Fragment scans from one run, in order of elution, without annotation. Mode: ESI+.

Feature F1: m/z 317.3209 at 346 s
149.0581 : 1000, 279.2343 : 896, 266.8214 : 675, 283.2308 : 584, 158.1846 : 532, 272.1700 : 532, 299.2581 : 532, 197.0247 : 481, 137.8327 : 454, 315.0902 : 454, 80.0738 : 351, 152.8115 : 312, 231.0003 : 208, 315.2351 : 156

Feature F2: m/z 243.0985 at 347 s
243.0997 : 1000, 201.1333 : 330, 205.8120 : 292, 158.9492 : 286, 166.1683 : 281, 171.1022 : 281, 197.1897 : 270, 132.0462 : 249, 183.1152 : 238, 209.1202 : 238, 205.1615 : 227, 152.0572 : 222, 227.1957 : 211, 241.1899 : 205

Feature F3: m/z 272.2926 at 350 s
272.2953 : 1000, 270.3187 : 342, 217.1954 : 208, 111.1118 : 203, 114.9822 : 203, 257.2470 : 195, 224.1790 : 190, 219.0620 : 177, 113.1371 : 165, 207.1792 : 160, 270.1680 : 160, 202.1679 : 151, 75.8878 : 147, 266.1526 : 143

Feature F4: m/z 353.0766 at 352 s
353.0768 : 1000, 263.2314 : 426, 314.2888 : 389, 269.2001 : 380, 317.9904 : 315, 350.2063 : 296, 351.1679 : 259, 335.1819 : 241, 332.3130 : 231, 351.2014 : 204

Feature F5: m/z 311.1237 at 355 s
311.1267 : 1000, 142.9379 : 208, 144.9344 : 153, 309.1167 : 143, 292.0785 : 126, 149.1312 : 116, 271.2845 : 116, 296.2979 : 113, 293.2105 : 105, 95.0898 : 99, 215.9738 : 99, 105.0322 : 95, 131.0851 : 88, 225.0290 : 86

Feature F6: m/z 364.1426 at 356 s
251.1605 : 1000, 107.0872 : 980, 324.1138 : 880, 341.1304 : 880, 325.1358 : 820, 321.1501 : 760, 361.3560 : 700, 206.1462 : 680, 345.2407 : 660, 323.1256 : 640, 346.9587 : 640, 219.0824 : 600, 136.9230 : 540, 359.1386 : 540

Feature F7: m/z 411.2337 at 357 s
411.2376 : 1000, 302.7114 : 165, 301.1748 : 151, 193.0667 : 139, 341.2509 : 111, 370.2789 : 111, 409.2058 : 104, 201.0401 : 102, 141.0621 : 100, 291.0147 : 93, 294.1331 : 93, 348.1647 : 93, 309.1831 : 91, 323.2043 : 86

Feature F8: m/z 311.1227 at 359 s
311.1255 : 1000, 164.1247 : 405, 189.0858 : 397, 253.2341 : 365, 263.1865 : 294, 179.1749 : 286, 245.1908 : 278, 194.0054 : 254, 296.2877 : 246, 277.1379 : 230, 144.9800 : 95

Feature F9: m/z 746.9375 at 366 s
227.2039 : 1000, 622.8492 : 925, 746.9358 : 874, 743.9489 : 740, 680.8770 : 412, 726.8741 : 412, 416.0954 : 395, 690.4665 : 387, 730.3178 : 387, 437.1982 : 378, 591.3049 : 378, 213.7537 : 370, 743.4528 : 370, 744.9561 : 370

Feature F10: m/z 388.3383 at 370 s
388.3425 : 1000, 269.2487 : 480, 270.2508 : 242, 296.1303 : 169, 165.1668 : 136, 277.1445 : 136, 267.8047 : 126, 158.9644 : 119, 109.1028 : 101, 271.2485 : 101, 137.1072 : 93, 229.2225 : 88, 373.2804 : 83, 347.2150 : 81

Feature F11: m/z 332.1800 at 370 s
332.1838 : 1000, 313.2670 : 271, 323.1192 : 147, 149.0609 : 145, 212.1361 : 136, 330.3319 : 133, 291.2086 : 130, 295.9077 : 130, 330.2126 : 130, 109.1069 : 124, 239.2313 : 121, 158.9569 : 115, 105.0314 : 112, 286.1732 : 97

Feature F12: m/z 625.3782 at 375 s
622.6986 : 1000, 353.1366 : 694, 357.1688 : 694, 607.6465 : 659, 621.6675 : 659, 623.0148 : 635, 312.1546 : 624, 534.6716 : 624, 625.3765 : 624, 421.3451 : 612, 578.6423 : 612, 203.1084 : 588, 215.1527 : 588, 560.9006 : 588

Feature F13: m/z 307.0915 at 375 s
307.0944 : 1000, 163.0772 : 765, 305.1799 : 548, 143.9967 : 487, 183.0910 : 487, 105.0358 : 426, 164.0788 : 417, 275.1468 : 417, 223.1133 : 391, 246.1828 : 365, 291.1960 : 365, 284.1027 : 330, 305.1678 : 330, 98.0154 : 296

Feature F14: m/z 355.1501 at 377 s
355.1508 : 1000, 331.1935 : 333, 296.2943 : 185, 148.0636 : 133, 270.9633 : 133, 333.2027 : 128, 326.2133 : 120, 314.1867 : 115, 259.2105 : 109, 91.0528 : 107, 353.1776 : 107, 300.0305 : 104, 208.2461 : 102, 315.1753 : 96

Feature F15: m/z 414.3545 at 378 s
414.3546 : 1000, 295.2676 : 739, 371.1667 : 289, 373.1532 : 289, 83.0015 : 261, 203.1084 : 261, 392.1987 : 261, 173.1076 : 256, 301.0205 : 256, 227.1981 : 250, 394.3063 : 233, 365.3436 : 222, 389.2755 : 217, 412.3201 : 217

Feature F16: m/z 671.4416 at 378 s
671.4435 : 1000, 486.3392 : 519, 449.3437 : 413, 357.1472 : 394, 244.1416 : 387, 320.0171 : 369, 386.9660 : 363, 669.3987 : 344, 485.3201 : 337, 656.9976 : 337, 184.0673 : 306, 355.1563 : 306, 119.0881 : 294, 517.2990 : 294

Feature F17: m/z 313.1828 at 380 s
267.2966 : 1000, 149.0597 : 948, 207.2278 : 948, 109.1027 : 913, 167.1164 : 895, 277.2188 : 772, 295.3018 : 702, 295.2197 : 631, 279.2323 : 597, 308.1830 : 456, 311.1777 : 193

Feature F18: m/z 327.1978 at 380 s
310.3098 : 1000, 285.2843 : 413, 311.3051 : 276, 267.2803 : 236, 285.3083 : 236, 325.1370 : 236, 298.1783 : 205, 292.2953 : 185, 142.9334 : 181, 144.8434 : 177, 131.1031 : 173, 95.0878 : 165, 268.9261 : 150, 286.2861 : 150

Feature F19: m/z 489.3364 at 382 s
489.3367 : 1000, 310.3284 : 533, 227.1297 : 486, 281.0980 : 486, 91.0500 : 477, 464.2399 : 467, 401.1531 : 439, 439.9286 : 430, 155.0661 : 421, 484.1497 : 421, 419.1782 : 402, 345.2553 : 383, 365.1541 : 383, 487.2553 : 383

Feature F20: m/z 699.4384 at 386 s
699.4417 : 1000, 365.1437 : 500, 327.1526 : 452, 285.7020 : 421, 149.0997 : 405, 423.3290 : 397, 587.0922 : 397, 667.4154 : 389, 241.1406 : 373, 371.1442 : 373, 360.1958 : 365, 427.3394 : 357, 469.8579 : 357, 357.1520 : 349

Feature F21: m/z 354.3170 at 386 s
163.0724 : 1000, 313.1869 : 1000, 321.1790 : 897, 118.9926 : 735, 255.1031 : 735, 278.1329 : 735, 244.1106 : 721, 239.2374 : 691, 293.1306 : 691, 332.0523 : 676, 332.3208 : 662, 210.7873 : 647, 171.0711 : 632, 152.8191 : 618

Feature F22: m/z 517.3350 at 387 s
515.3235 : 1000, 367.7174 : 400, 223.1757 : 377, 342.1818 : 369, 242.9861 : 362, 303.9351 : 354, 497.2796 : 338, 506.3259 : 338, 231.1367 : 323, 275.0874 : 308, 233.1837 : 300, 436.2892 : 285, 227.1988 : 269, 279.0929 : 261

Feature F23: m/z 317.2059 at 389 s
317.2107 : 1000, 315.3374 : 143, 149.0607 : 136, 315.1882 : 136, 212.1243 : 132, 169.9326 : 125, 185.1489 : 108

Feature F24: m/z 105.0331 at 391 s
105.0338 : 1000

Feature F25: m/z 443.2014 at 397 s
443.2032 : 1000, 142.9333 : 167, 419.1805 : 148, 267.1728 : 138, 351.2016 : 131, 133.1003 : 124, 441.2794 : 124, 405.1774 : 119, 382.3907 : 114, 169.1241 : 112, 97.1051 : 105, 282.0431 : 105, 347.1700 : 105, 383.3253 : 105

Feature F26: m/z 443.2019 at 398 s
363.3117 : 1000, 443.2084 : 425, 195.1247 : 338, 440.5149 : 244, 261.1626 : 226, 260.1793 : 218, 133.0912 : 211, 441.3864 : 199, 227.1979 : 188, 363.2339 : 188, 101.9920 : 184, 95.0820 : 177, 222.9766 : 177, 251.0817 : 165

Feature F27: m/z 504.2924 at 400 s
504.2989 : 1000, 283.2721 : 267, 440.1555 : 253, 371.1603 : 242, 501.3533 : 203, 102.0935 : 189, 127.1118 : 182, 485.2962 : 182, 195.1158 : 167, 159.0746 : 164, 175.1402 : 153, 319.1878 : 153, 245.0161 : 149, 440.1262 : 149

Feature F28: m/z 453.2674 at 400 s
453.2695 : 1000, 339.1457 : 595, 419.6552 : 458, 392.1842 : 450, 371.1811 : 420, 450.3397 : 397, 227.2047 : 374, 294.2389 : 366, 133.9674 : 351, 424.1767 : 351, 245.0753 : 321, 277.2537 : 313, 123.0451 : 305, 154.9274 : 305

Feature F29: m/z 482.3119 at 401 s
482.3147 : 1000, 283.2659 : 673, 330.7587 : 509, 371.1552 : 473, 372.9379 : 464, 467.3286 : 464, 225.1508 : 436, 449.3352 : 409, 133.9836 : 400, 261.1626 : 400, 458.1408 : 391, 434.1591 : 373, 463.1387 : 364, 465.3816 : 364

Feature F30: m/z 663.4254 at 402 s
663.4292 : 1000, 483.3785 : 444, 245.1409 : 379, 371.1628 : 333, 661.4460 : 328, 169.1061 : 313, 246.1493 : 293, 339.1657 : 283, 228.1358 : 278, 660.4561 : 278, 427.2488 : 268, 369.1641 : 258, 473.3329 : 242, 252.2595 : 227

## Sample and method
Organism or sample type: Homo sapiens
Instrument: maXis
Sample: material: skin swab
Study: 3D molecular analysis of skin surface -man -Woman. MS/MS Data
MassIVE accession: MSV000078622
